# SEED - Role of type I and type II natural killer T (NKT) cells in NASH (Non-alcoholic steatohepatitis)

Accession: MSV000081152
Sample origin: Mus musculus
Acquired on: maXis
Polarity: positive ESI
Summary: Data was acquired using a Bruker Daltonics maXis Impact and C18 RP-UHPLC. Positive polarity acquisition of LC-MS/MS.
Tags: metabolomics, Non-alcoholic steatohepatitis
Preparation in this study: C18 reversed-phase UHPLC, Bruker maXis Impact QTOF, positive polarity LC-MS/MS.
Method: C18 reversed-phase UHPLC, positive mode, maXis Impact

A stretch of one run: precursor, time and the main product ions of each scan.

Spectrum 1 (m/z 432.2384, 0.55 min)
strong (>30%): 224.081 301.143 319.154 337.162
medium (5-30%): 86.098 132.101 160.063 170.048 171.033 188.058 189.044 206.069 207.054 273.144 302.129 320.156
weak (<5%): 136.077 142.052 156.079 159.073 198.074 258.099 284.112 301.094 303.122 319.107 321.161 338.163

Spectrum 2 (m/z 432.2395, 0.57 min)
strong (>30%): 224.080 319.154
medium (5-30%): 170.049 188.061 206.070 301.145 302.139 320.156 337.164
weak (<5%): 86.096 132.103 136.076 142.052 158.051 160.068 170.012 207.050 338.165

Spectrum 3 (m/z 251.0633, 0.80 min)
strong (>30%): 198.930 216.941 234.951
medium (5-30%): 136.061 148.065 150.948 158.926 217.939

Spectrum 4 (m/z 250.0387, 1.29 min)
strong (>30%): 136.062 234.950
medium (5-30%): 84.960 137.045 160.043 176.036 178.054 190.020 194.047 196.064 198.930 204.030 216.940 222.042 240.053
weak (<5%): 110.069 117.053 120.081 158.031 177.020 192.030 208.926 226.042

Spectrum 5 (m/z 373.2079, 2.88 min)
strong (>30%): 215.139
medium (5-30%): 70.067 131.081 157.098 159.077 167.081 181.062 216.141
weak (<5%): 84.046 86.096 102.056 110.071 169.133 185.091 197.130 216.098 302.172

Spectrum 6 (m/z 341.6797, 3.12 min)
strong (>30%): 110.072
medium (5-30%): 86.098 111.074 207.087 221.103 249.097 252.108 253.094 267.110 288.109 306.120 324.130
weak (<5%): 93.046 102.056 122.071 141.066 156.076 159.077 166.062 176.082 212.092 229.118 235.082

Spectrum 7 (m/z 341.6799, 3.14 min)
strong (>30%): 110.072
medium (5-30%): 86.098 111.075 207.087 221.102 249.097 252.109 253.094 267.108 306.119 324.130
weak (<5%): 102.056 141.066 156.076 159.077 176.081 288.108

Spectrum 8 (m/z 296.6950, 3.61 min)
strong (>30%): 86.098 110.072 156.076
medium (5-30%): 70.068 107.048 157.079 186.081 235.118 253.130 254.134
weak (<5%): 84.081 120.084 134.060 134.096 166.060 192.103 193.050 199.183 207.121 209.037 236.118 248.943 254.083 260.065 263.089

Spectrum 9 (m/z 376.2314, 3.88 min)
strong (>30%): 86.099 104.055 120.083 172.118 217.140
medium (5-30%): 70.069 72.084 124.115 132.104 169.137 173.121 185.166 218.142 229.158 245.134 245.190
weak (<5%): 61.015 110.073 130.068 132.048 143.119 159.092 166.090 188.075 219.137 263.141 279.177 319.169

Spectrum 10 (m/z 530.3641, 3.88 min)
strong (>30%): 187.147 215.142
medium (5-30%): 86.099 136.077 188.151 199.184 203.143 216.145 227.180 316.230 328.228
weak (<5%): 120.083 143.121 159.092 201.127 228.178

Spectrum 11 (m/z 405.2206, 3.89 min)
strong (>30%): 120.083 132.084 136.078 159.094 187.090 246.128
medium (5-30%): 84.048 84.084 86.100 91.055 102.057 110.072 115.053 130.067 132.106 143.121 158.085 160.096 169.078 170.062 183.095 191.122 197.130 199.091 201.104 243.136 247.131 274.123

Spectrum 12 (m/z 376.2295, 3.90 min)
strong (>30%): 86.099 104.055 120.083 172.117 217.139
medium (5-30%): 70.068 98.099 110.072 124.114 132.104 141.104 169.135 173.119 218.142 229.159 245.189 263.143
weak (<5%): 87.102 103.054 132.048 159.093 174.116 183.151 188.071 219.138 245.136

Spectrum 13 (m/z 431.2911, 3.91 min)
strong (>30%): 173.131 201.126
medium (5-30%): 72.083 86.098 120.083 159.094 170.060 174.133 231.174 273.127
weak (<5%): 110.073 130.067 136.077 185.165 199.181 202.130 228.067 300.193

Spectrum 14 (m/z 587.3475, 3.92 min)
strong (>30%): 200.142 228.136 357.180
medium (5-30%): 86.099 102.057 118.089 120.081 129.104 136.078 141.105 155.119 159.093 183.115 186.126 197.129 201.127 201.144 215.142 225.124 229.153 231.174 243.136 245.080 284.126 344.151 358.185 360.215 470.265

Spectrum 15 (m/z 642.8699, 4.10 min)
strong (>30%): 86.097 110.071 120.081 136.075 185.128 187.143 195.076 199.108 212.104 215.136 242.150 255.143 272.169 294.182 295.139 296.128 298.214 408.226
medium (5-30%): 101.073 171.113 181.098 277.134 278.115 312.191 327.200 525.345 626.348 642.868

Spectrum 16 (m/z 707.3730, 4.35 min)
strong (>30%): 86.097 120.081 229.117 233.164 261.159 330.129 342.202 461.274 489.270
medium (5-30%): 201.122 219.143 231.061 247.143 262.163 302.136 314.208 331.132 343.204 366.201 376.187 462.279 477.196 478.200 490.274 574.359 576.264 602.353 603.357

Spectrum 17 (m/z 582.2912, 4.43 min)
strong (>30%): 110.071 120.082 177.102 187.142 205.098 227.113
medium (5-30%): 86.097 121.084 130.066 136.077 159.090 160.094 178.104 197.129 201.124 215.138 233.163 243.132 267.106 288.134 306.144 338.146 344.194 356.156 373.222 390.208 469.245 579.357

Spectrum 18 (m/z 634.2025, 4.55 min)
strong (>30%): 536.235
medium (5-30%): 502.260 520.266 534.216 537.239 538.237 554.249
weak (<5%): 484.250 518.217

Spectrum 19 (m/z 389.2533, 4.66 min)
strong (>30%): 389.251
medium (5-30%): 120.082 211.147 353.245 387.235
weak (<5%): 86.095 95.087 110.062 131.085 145.099 147.117 185.129 233.170

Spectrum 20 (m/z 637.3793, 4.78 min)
strong (>30%): 536.236 537.238
medium (5-30%): 86.098 120.082 233.163 261.162 339.133 502.258 520.272 522.250 538.235 542.252 543.256 554.243
weak (<5%): 110.072 144.101 161.126 274.211 337.117 350.219 395.252 484.244 504.235 518.227 521.272 540.235 560.263 603.273

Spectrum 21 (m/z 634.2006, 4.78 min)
strong (>30%): 536.236 537.239
medium (5-30%): 86.097 120.081 233.166 274.208 339.135 462.203 502.259 520.270 534.227 538.233 554.240
weak (<5%): 161.128 234.165 261.159 313.119 371.158 371.197 500.207 518.226 521.276 555.249 603.284

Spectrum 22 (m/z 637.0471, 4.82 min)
strong (>30%): 536.236 537.239
medium (5-30%): 120.081 233.163 337.116 339.135 520.269 538.231 542.252 543.258 554.245 603.278
weak (<5%): 86.097 159.091 161.132 261.160 263.143 297.120 462.206 484.244 500.215 502.262 518.218 521.276 522.250 539.251 540.224 555.250

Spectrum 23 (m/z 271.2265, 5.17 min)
strong (>30%): 269.080
medium (5-30%): 93.070 95.086 105.071 107.050 109.065 109.102 118.042 133.100 197.059 198.065 213.090 226.062 237.054 253.048 254.056
weak (<5%): 107.086 119.088 121.102 135.117 137.023 147.116 163.038 170.074 181.064 225.055 227.064 238.060

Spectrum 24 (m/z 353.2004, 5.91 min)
strong (>30%): 335.189 353.200
medium (5-30%): 195.070 213.079 231.090 247.087 317.178 323.187 336.192 351.183
weak (<5%): 95.086 107.087 135.116 181.053 199.066 199.103 211.063 217.073 229.074 232.094 243.092 261.103 305.176 306.184 314.267 318.184 333.174 341.199

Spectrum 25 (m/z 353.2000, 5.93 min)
strong (>30%): 335.190 353.199
medium (5-30%): 195.069 213.079 231.090 247.085 323.188 336.193 351.186
weak (<5%): 95.088 135.116 199.063 211.061 214.083 215.090 217.074 227.097 229.076 229.111 232.092 305.176 314.272 317.176 318.179 324.191 325.200 333.171 341.203

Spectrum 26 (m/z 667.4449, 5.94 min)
strong (>30%): 353.199 371.210
medium (5-30%): 335.189 354.203 372.212

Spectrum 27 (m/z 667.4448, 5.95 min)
strong (>30%): 353.199 371.210
medium (5-30%): 335.189 354.202 372.213

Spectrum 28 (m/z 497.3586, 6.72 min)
strong (>30%): 497.359
medium (5-30%): 109.098 145.099 161.128 184.070 203.183 207.175 217.158 219.175 313.271 369.197 495.311

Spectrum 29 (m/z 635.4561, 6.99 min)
strong (>30%): 337.205 355.215
medium (5-30%): 338.208 356.218
weak (<5%): 635.456

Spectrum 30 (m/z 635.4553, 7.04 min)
strong (>30%): 337.204 355.215
medium (5-30%): 338.208 356.219
weak (<5%): 339.210 351.181 635.452

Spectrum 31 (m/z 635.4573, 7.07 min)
strong (>30%): 337.204 355.215
medium (5-30%): 338.209 356.218 635.460
weak (<5%): 261.102 319.193

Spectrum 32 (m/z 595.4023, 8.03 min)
strong (>30%): 317.178 335.189
medium (5-30%): 318.182 336.192 593.429 593.478
weak (<5%): 261.221

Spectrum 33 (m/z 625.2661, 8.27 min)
strong (>30%): 622.028
medium (5-30%): 538.256 540.004 623.031 625.266
weak (<5%): 475.993 477.988 558.019 565.245 623.491

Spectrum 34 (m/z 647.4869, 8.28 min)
strong (>30%): 337.234 343.192 647.488
medium (5-30%): 333.240 334.246 338.236 344.190 361.203 373.208

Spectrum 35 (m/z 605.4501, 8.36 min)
strong (>30%): 325.211
medium (5-30%): 326.215
weak (<5%): 591.258

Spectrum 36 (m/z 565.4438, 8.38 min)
strong (>30%): 565.444
medium (5-30%): 293.207 295.224
weak (<5%): 121.103 282.277 294.213 296.229 327.344 563.264 563.360 563.424

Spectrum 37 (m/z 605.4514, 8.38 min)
strong (>30%): 325.211
medium (5-30%): 326.215 531.238 550.258 559.232 591.258 605.443
weak (<5%): 341.197 603.417

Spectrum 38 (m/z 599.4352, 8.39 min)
strong (>30%): 319.194 337.204
medium (5-30%): 279.232 320.197 338.208 355.214
weak (<5%): 261.221 280.236 297.239

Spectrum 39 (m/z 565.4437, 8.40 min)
strong (>30%): 565.443
medium (5-30%): 293.206 295.224 563.430
weak (<5%): 165.128 263.239 279.230 282.279 294.206 296.228 562.493 563.269 563.374

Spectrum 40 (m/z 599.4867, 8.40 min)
strong (>30%): 279.232 319.193 337.205
medium (5-30%): 95.087 217.196 261.220 297.242 320.196 338.208 355.214
weak (<5%): 109.101 123.117 135.118 235.206 243.210 253.216 280.235 339.206 356.220

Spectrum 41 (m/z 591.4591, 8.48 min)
strong (>30%): 591.459
medium (5-30%): 293.208 321.239
weak (<5%): 294.209 322.245 323.244 453.236 588.547 589.437

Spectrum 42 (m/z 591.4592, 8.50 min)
strong (>30%): 591.459
medium (5-30%): 293.208 321.240 533.258
weak (<5%): 294.213 322.247 447.212 460.226 461.230 462.236 492.259 493.262 505.216 534.258 535.256 564.236 565.231 565.289 566.279 575.524 588.553 589.422

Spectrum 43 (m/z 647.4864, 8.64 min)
strong (>30%): 337.234 647.484
medium (5-30%): 333.241 338.238

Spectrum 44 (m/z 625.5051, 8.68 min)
strong (>30%): 622.029
medium (5-30%): 279.230 477.988 540.007 623.032
weak (<5%): 261.219 280.234 455.986 558.016

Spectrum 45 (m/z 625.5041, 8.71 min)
strong (>30%): 622.028
medium (5-30%): 279.232 540.005 623.032
weak (<5%): 261.220 393.968 477.989 558.016

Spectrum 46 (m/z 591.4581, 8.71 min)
strong (>30%): 295.223 319.223 589.443 591.460
medium (5-30%): 119.085 293.212 296.231 320.227 321.233 533.251 534.263 588.555 589.554
weak (<5%): 588.423

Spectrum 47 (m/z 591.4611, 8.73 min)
strong (>30%): 295.224 319.223 589.443
medium (5-30%): 291.195 293.214 296.224 320.226 321.242 533.255 534.258 588.547 589.551
weak (<5%): 95.086 588.422

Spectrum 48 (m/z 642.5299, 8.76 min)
strong (>30%): 279.232 337.234 343.222
medium (5-30%): 95.087 107.087 109.102 123.116 135.114 147.118 149.132 261.221 277.216 280.236 297.243 333.239 341.206 342.213 344.222 639.456 640.474
weak (<5%): 81.073 155.108 165.131 209.150 262.225 298.246 639.415

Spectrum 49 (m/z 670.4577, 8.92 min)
strong (>30%): 670.456
medium (5-30%): 447.291
weak (<5%): 389.246

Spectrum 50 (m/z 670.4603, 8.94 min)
strong (>30%): 670.458
medium (5-30%): 117.090
weak (<5%): 157.121

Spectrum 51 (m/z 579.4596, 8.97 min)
strong (>30%): 579.460
medium (5-30%): 295.224 307.224
weak (<5%): 261.224 296.225 307.186 308.228 576.376
